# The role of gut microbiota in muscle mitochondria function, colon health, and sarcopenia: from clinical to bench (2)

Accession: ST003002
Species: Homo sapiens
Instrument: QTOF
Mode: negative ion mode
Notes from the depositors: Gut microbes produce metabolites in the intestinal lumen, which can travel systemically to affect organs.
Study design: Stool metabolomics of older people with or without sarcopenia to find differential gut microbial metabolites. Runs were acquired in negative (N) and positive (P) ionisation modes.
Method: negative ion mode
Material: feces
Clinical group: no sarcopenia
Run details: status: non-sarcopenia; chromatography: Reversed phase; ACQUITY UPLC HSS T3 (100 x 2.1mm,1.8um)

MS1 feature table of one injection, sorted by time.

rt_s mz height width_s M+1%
485 277.769 3.8e2 48 -
485 284.930 3.2e2 4 -
486 471.324 4.2e2 2 -
486 279.233 2.7e2 6 -
487 495.367 7.5e2 3 -
487 391.285 4.2e2 4 -
487 173.013 3.1e2 7 -
487 497.293 2.9e2 13 -
488 499.309 6.9e2 5 -
488 194.989 2.5e2 3 -
488 315.253 5.5e2 6 -
489 523.238 8.3e2 4 -
489 496.219 3.2e2 2 -
489 538.185 9.0e2 4 36
489 241.216 8.4e2 4 -
491 770.861 3.5e2 23 -
491 240.924 3.1e2 18 -
491 612.892 2.3e2 7 -
492 101.002 4.5e2 46 -
493 189.861 3.1e2 5 -
493 257.211 3.8e2 6 -
493 279.767 3.4e2 7 -
493 178.834 3.3e2 3 -
494 183.175 4.9e2 50 -
494 201.904 4.8e2 31 -
494 160.935 3.9e2 10 -
494 260.946 3.0e2 5 -
494 634.888 3.6e2 26 -
495 285.206 9.2e2 3 -
495 101.925 3.5e2 4 -
495 226.978 3.4e2 3 -
495 138.019 3.3e2 5 -
496 407.219 5.6e2 2 -
496 434.238 4.5e2 2 -
497 449.242 1.2e3 3 28
497 531.201 4.6e2 3 -
497 487.271 4.4e2 3 -
497 516.148 4.3e2 3 -
497 473.286 8.2e2 3 41
497 491.209 7.5e2 2 -
497 552.126 7.4e2 3 -
497 805.556 7.4e2 2 57
497 554.122 5.2e2 3 -
497 555.220 3.8e2 2 -
498 573.194 4.3e2 3 -
498 497.294 3.1e2 6 -
499 515.302 3.5e2 6 -
500 389.268 1.3e3 4 -
500 784.409 6.5e2 5 49
500 425.244 5.4e2 4 -
500 495.298 4.8e2 5 -
500 452.264 4.2e2 3 -
500 534.266 7.7e2 4 55
500 597.177 4.7e2 3 -
501 895.660 1.2e3 3 -
501 378.249 1.1e3 3 -
501 534.303 1.1e3 4 50
501 896.665 1.1e3 3 55
501 494.294 7.3e2 6 -
501 518.337 7.3e2 5 -
501 171.139 7.2e2 5 -
501 498.325 6.1e2 4 -
501 872.669 3.5e2 2 -
501 556.282 3.4e2 3 -
501 577.255 2.9e2 2 -
501 435.330 1.1e3 4 -
501 351.230 7.8e2 3 -
501 475.315 6.3e2 3 -
501 599.173 4.2e2 3 -
501 600.274 2.9e2 3 -
502 519.342 4.1e2 3 -
502 500.913 3.1e2 7 -
502 576.253 5.5e2 4 -
503 226.978 2.4e2 4 -
504 482.293 4.9e2 5 -
504 60.988 2.9e2 4 -
504 495.366 4.8e2 3 -
505 172.884 4.7e2 24 -
506 257.819 6.2e2 24 -
506 178.834 3.5e2 10 -
506 219.845 6.5e2 17 -
506 279.767 3.7e2 4 -
507 195.933 5.1e2 18 -
507 221.843 4.7e2 21 -
507 244.199 4.5e2 45 -
507 383.326 3.8e2 2 -
507 102.924 3.7e2 22 -
507 176.837 3.3e2 7 -
507 255.821 6.3e2 17 -
508 453.230 7.6e2 7 -
508 186.158 3.2e2 7 -
508 143.868 2.8e2 5 -
508 114.949 2.7e2 7 -
509 141.016 1.1e3 52 -
509 243.790 5.2e2 13 -
509 449.326 5.5e2 2 -
510 218.876 7.6e2 27 -
510 284.931 2.9e2 5 -
510 759.407 2.7e2 3 -
510 189.861 2.6e2 6 -
510 786.425 5.1e2 3 -
510 783.449 3.4e2 3 -
511 269.211 3.6e2 3 -
511 194.927 2.5e2 4 -
511 241.180 9.7e2 26 -
512 199.902 6.7e2 14 -
513 455.245 2.9e2 4 -
514 216.880 9.8e2 37 -
514 198.907 4.5e2 16 -
514 143.869 3.2e2 7 -
514 192.958 5.0e2 37 -
515 211.946 7.8e2 15 -
515 170.887 5.4e2 44 -
515 247.892 3.8e2 15 -
515 143.991 4.5e2 14 -
516 210.949 9.1e2 15 -
516 201.025 5.7e2 50 -
517 415.280 9.9e2 3 -
518 271.227 8.4e2 4 -
518 509.339 5.0e2 3 -
518 119.947 3.9e2 16 -
518 225.926 1.3e3 18 -
518 60.988 3.4e2 4 -
519 204.970 3.1e2 6 -
520 114.949 3.7e2 5 -
520 284.931 3.1e2 15 -
521 905.559 6.9e2 3 -
521 159.939 3.6e2 14 -
521 537.254 1.1e3 4 24
521 255.232 7.6e2 4 -
522 197.190 4.2e2 35 -
522 211.000 2.9e2 6 -
522 212.911 2.7e2 14 -
523 279.767 3.3e2 3 -
524 211.946 6.3e2 29 -
526 554.344 7.2e2 4 -
526 557.318 5.0e2 3 -
526 497.293 4.3e2 5 -
526 143.869 2.9e2 3 -
526 194.989 2.6e2 2 -
526 102.924 3.5e2 2 -
527 307.203 4.4e2 3 -
527 143.991 3.4e2 10 -
527 114.990 2.7e2 4 -
528 160.935 4.0e2 30 -
528 481.261 3.5e2 4 -
529 622.301 4.1e2 6 -
530 247.892 3.3e2 19 -
532 243.790 4.5e2 26 -
533 331.203 4.9e2 3 -
534 198.907 4.0e2 22 -
534 226.977 3.3e2 14 -
535 211.000 3.2e2 16 -
535 455.246 1.3e3 6 28
536 138.019 2.6e2 4 -
537 493.293 2.8e2 5 -
539 174.967 2.7e2 4 -
540 143.991 3.0e2 4 -
541 536.205 5.0e2 3 -
542 271.227 1.2e3 4 -
544 535.307 4.0e2 9 -
544 770.861 4.1e2 93 -
544 983.990 3.7e2 30 -
545 114.948 3.7e2 29 -
545 226.978 3.3e2 4 -
545 429.295 7.0e2 5 -
545 333.220 3.1e2 2 -
546 298.246 6.1e2 4 -
547 160.936 4.5e2 24 -
547 192.958 3.2e2 2 -
547 379.247 5.9e2 4 -
547 255.196 5.5e2 48 -
547 243.790 2.4e2 5 -
547 239.067 2.4e2 5 -
548 612.893 2.7e2 4 -
548 82.954 2.6e2 2 -
548 101.002 5.1e2 79 -
548 211.171 3.3e2 4 -
548 102.923 2.7e2 3 -
550 539.337 2.8e2 5 -
551 143.991 4.0e2 5 -
552 119.947 3.9e2 47 -
553 213.186 8.9e2 9 -
553 269.211 2.3e2 3 -
554 212.910 4.2e2 34 -
554 197.962 6.5e2 39 -
554 253.793 3.5e2 2 -
554 249.962 3.1e2 5 -
555 355.201 1.1e3 4 -
555 617.473 9.7e2 4 -
555 437.159 4.6e2 4 -
555 357.199 2.9e2 4 -
555 460.081 4.9e2 2 -
555 60.988 3.9e2 18 -
555 82.954 3.3e2 21 -
555 482.250 3.2e2 6 -
555 199.851 3.1e2 6 -
556 103.977 8.9e2 14 -
556 458.084 5.5e2 2 -
556 411.266 1.1e3 4 -
